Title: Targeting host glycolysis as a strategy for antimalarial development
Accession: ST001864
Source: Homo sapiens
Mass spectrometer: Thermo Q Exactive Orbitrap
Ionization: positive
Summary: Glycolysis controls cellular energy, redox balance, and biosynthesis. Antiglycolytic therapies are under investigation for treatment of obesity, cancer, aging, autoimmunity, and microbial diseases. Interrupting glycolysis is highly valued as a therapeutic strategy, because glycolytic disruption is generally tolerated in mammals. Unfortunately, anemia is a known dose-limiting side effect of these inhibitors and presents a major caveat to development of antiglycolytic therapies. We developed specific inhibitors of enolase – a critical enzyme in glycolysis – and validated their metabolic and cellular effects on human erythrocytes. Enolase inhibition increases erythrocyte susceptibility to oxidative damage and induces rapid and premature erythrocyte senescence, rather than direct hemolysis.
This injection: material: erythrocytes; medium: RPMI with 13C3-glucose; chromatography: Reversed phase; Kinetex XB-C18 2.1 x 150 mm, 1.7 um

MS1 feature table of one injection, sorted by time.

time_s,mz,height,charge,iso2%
165,150.014,6.4e4,-,-
166,104.043,6.3e4,-,-
167,135.926,5.9e4,-,-
167,165.983,5.7e4,-,-
167,519.139,5.5e4,-,-
167,158.118,5.1e4,-,-
167,79.003,6.2e4,-,-
169,131.123,6.2e4,-,-
171,327.008,5.5e4,-,-
171,519.139,5.4e4,-,-
171,371.316,4.6e4,-,-
172,184.909,4.8e4,-,-
173,223.989,6.3e4,-,-
173,175.112,6.1e4,-,-
173,252.944,5.4e4,-,-
173,128.115,4.9e4,-,-
173,67.055,4.1e4,-,-
173,352.117,8.3e4,-,-
173,169.159,6.3e4,-,-
174,273.167,4.3e4,-,-
174,181.097,4.1e4,-,-
